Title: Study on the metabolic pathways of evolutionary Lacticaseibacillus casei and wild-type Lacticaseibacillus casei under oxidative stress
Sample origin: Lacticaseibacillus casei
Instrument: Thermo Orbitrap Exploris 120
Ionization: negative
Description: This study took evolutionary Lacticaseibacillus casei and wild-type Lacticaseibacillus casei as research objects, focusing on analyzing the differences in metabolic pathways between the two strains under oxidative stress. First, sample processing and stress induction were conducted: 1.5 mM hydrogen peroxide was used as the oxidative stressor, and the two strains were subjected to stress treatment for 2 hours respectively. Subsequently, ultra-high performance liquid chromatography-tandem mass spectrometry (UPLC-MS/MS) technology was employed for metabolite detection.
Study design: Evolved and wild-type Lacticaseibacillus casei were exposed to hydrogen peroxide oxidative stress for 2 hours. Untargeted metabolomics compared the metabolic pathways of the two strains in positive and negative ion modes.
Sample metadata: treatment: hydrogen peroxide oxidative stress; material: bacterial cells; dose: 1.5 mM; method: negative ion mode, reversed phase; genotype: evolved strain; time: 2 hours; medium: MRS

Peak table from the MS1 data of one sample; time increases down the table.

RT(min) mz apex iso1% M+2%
0.51 603.884 4.8e5 - -
0.52 130.984 2.5e6 15 19
0.52 278.908 1.8e6 16 43
0.52 500.920 1.4e6 - -
0.52 244.964 1.0e6 29 37
0.52 618.860 9.2e5 59 62
0.52 292.929 7.8e5 - -
0.52 602.883 7.0e5 - -
0.52 435.867 6.3e5 47 33
0.52 472.925 6.3e5 - -
0.52 646.855 6.2e5 60 49
0.52 406.909 5.7e5 - -
0.52 390.934 5.6e5 - -
0.52 564.828 5.3e5 41 24
0.52 376.910 5.0e5 - -
0.52 504.880 4.8e5 - -
0.52 488.902 4.6e5 - -
0.52 604.882 4.6e5 47 22
0.52 520.893 4.5e5 28 -
0.52 474.923 4.3e5 36 24
0.52 776.813 4.2e5 76 72
0.52 630.877 4.1e5 - -
0.52 634.836 4.0e5 - -
0.52 792.790 4.0e5 - -
0.52 536.869 3.8e5 - -
0.52 433.870 3.1e6 - -
0.52 75.009 3.0e6 - -
0.52 146.961 2.5e6 - -
0.52 417.892 2.4e6 - -
0.52 434.870 2.3e6 - -
0.52 548.852 2.2e6 43 21
0.52 547.850 1.3e6 - -
0.52 449.847 9.3e5 - -
0.52 563.828 8.7e5 - -
0.52 218.982 6.9e5 - -
0.52 531.873 6.0e5 - -
0.52 662.832 5.4e5 56 49
0.52 308.907 5.1e5 - -
0.52 408.864 4.9e5 - -
0.52 314.900 4.7e5 - -
0.52 422.887 4.2e5 - -
0.52 649.813 3.9e5 61 34
0.52 293.883 1.6e6 31 59
0.52 305.909 1.5e6 - -
0.52 312.903 8.0e5 - -
0.52 178.949 7.9e5 - -
0.52 334.865 7.1e5 - -
0.52 316.100 5.7e5 - -
0.52 101.952 5.0e5 - -
0.52 309.861 4.2e5 - -
0.53 145.942 2.4e6 - -
0.53 503.017 2.3e6 37 -
0.53 518.994 1.2e6 39 -
0.53 487.040 1.1e6 52 57
0.53 616.997 7.9e5 - -
0.53 632.975 7.6e5 - -
0.53 533.970 6.3e5 - -
0.53 179.903 5.0e5 - -
0.53 330.116 4.6e5 - -
0.53 517.993 3.8e5 - -
0.53 275.056 3.2e6 - -
0.53 389.037 3.1e6 19 -
0.53 290.032 1.8e6 - -
0.53 375.126 1.4e6 19 -
0.53 405.014 1.3e6 - -
0.53 178.978 1.2e6 - -
0.53 206.973 1.2e6 - -
0.53 232.130 9.6e5 - -
0.53 404.012 9.5e5 - -
0.53 245.063 8.9e5 - -
0.53 333.142 6.6e5 - -
0.53 275.073 5.3e5 - -
0.53 347.157 4.9e5 - -
0.53 291.051 4.6e5 - -
0.53 419.990 4.5e5 - -
0.53 289.152 4.2e5 - -
0.53 249.050 4.1e5 - -
0.53 505.083 3.8e5 - -
0.54 202.120 2.3e6 9 -
0.54 287.085 2.0e6 - -
0.54 356.924 1.6e6 - -
0.54 216.135 1.5e6 - -
0.54 303.062 1.3e6 - -
0.54 230.126 1.2e6 - -
0.54 340.946 1.1e6 - -
0.54 246.146 1.1e6 - -
0.54 161.093 1.0e6 - -
0.54 274.141 9.7e5 - -
0.54 457.024 9.4e5 - -
0.54 323.146 7.3e5 - -
0.54 359.179 5.7e5 - -
0.54 299.023 5.4e5 - -
0.54 378.188 5.2e5 - -
0.54 364.173 5.1e5 - -
0.54 331.162 4.0e5 - -
0.54 260.125 4.0e5 - -
0.54 327.066 2.6e6 22 -
0.54 355.072 2.0e6 - -
0.54 211.084 1.8e6 - -
0.54 225.099 1.5e6 - -
0.54 395.054 1.5e6 - -
0.54 293.136 1.4e6 - -
0.54 411.031 1.3e6 - -
0.54 264.147 1.1e6 - -
0.54 371.049 9.9e5 - -
0.54 257.919 9.8e5 - -
0.54 239.115 8.0e5 - -
0.54 273.111 7.2e5 - -
0.54 217.119 5.6e5 - -
0.54 309.167 4.7e5 - -
0.54 469.204 3.8e5 - -
0.55 75.009 2.9e6 - -
0.55 310.931 2.1e6 - -
0.55 229.081 1.7e6 - -
0.55 463.042 1.4e6 - -
0.55 479.017 1.1e6 - -
0.55 430.929 1.1e6 - -
0.55 423.060 1.0e6 - -
0.55 102.957 9.8e5 - -
0.55 393.894 8.5e5 - -
0.55 270.107 8.5e5 - -
0.55 325.906 7.7e5 - -
0.55 507.024 7.4e5 - -
0.55 439.036 7.3e5 - -
0.55 531.030 7.1e5 - -
0.55 284.123 6.6e5 - -
0.55 361.123 6.2e5 - -
0.55 279.071 4.8e5 - -
0.55 231.063 4.6e5 - -
0.55 314.134 4.4e5 - -
0.55 378.917 2.4e6 - -
0.55 443.127 1.8e6 16 -
0.55 446.905 1.3e6 - -
0.55 394.891 1.0e6 - -
0.55 514.892 9.6e5 - -
0.55 369.198 7.7e5 - -
0.55 505.173 7.5e5 - -
0.55 582.878 7.2e5 - -
0.55 462.879 7.1e5 - -
0.55 498.916 6.7e5 - -
0.55 530.867 6.4e5 - -
0.55 297.068 5.9e5 - -
0.55 365.055 5.6e5 - -
0.55 545.155 4.9e5 - -
0.55 199.070 4.2e5 - -
0.55 238.932 4.1e5 - -
0.55 326.904 4.0e5 - -
0.56 213.086 3.1e6 9 -
0.56 349.060 2.3e6 - -
0.56 417.048 2.2e6 - -
0.56 281.073 1.6e6 - -
0.56 290.037 1.5e6 - -
0.56 511.114 1.0e6 - -
0.56 426.012 8.3e5 - -
0.56 756.985 6.5e5 - -
0.56 437.185 6.4e5 - -
0.56 598.854 6.2e5 - -
0.56 527.087 5.6e5 - -
0.56 697.103 5.4e5 - -
0.56 306.919 5.2e5 - -
0.56 663.061 5.1e5 - -
0.56 579.100 5.0e5 - -
0.56 629.116 4.7e5 - -
0.56 666.841 4.6e5 - -
0.56 650.866 4.5e5 - -
0.56 380.007 4.2e5 - -
0.56 765.090 3.9e5 - -
0.56 561.987 3.8e5 - -
0.56 513.042 3.3e6 - -
0.56 636.984 2.0e6 16 16
0.56 704.972 1.8e6 - -
0.56 433.022 1.7e6 - -
0.56 649.017 1.4e6 - -
0.56 365.034 1.1e6 - -
0.56 772.959 1.0e6 - -
0.56 840.945 8.1e5 - -
0.56 595.075 7.9e5 - -
0.56 459.101 7.7e5 - -
0.56 717.004 7.5e5 - -
0.56 157.012 7.3e5 - -
0.56 493.999 7.1e5 - -
0.56 145.098 6.5e5 - -
0.56 395.980 5.2e5 - -
0.56 122.025 4.3e5 - -
0.56 781.064 4.2e5 - -
0.56 731.049 3.8e5 - -
0.57 501.010 2.3e6 - -
0.57 568.997 2.0e6 - -
0.57 652.957 1.8e6 - -
0.57 358.024 1.4e6 - -
0.57 720.945 1.3e6 - -
0.57 808.834 1.3e6 - -
0.57 584.970 1.3e6 - -
0.57 516.983 1.3e6 - -
0.57 788.932 1.2e6 - -
0.57 736.917 1.0e6 - -
0.57 310.084 9.7e5 - -
0.57 856.919 9.0e5 - -
0.57 804.905 8.7e5 - -
0.57 509.973 7.6e5 - -
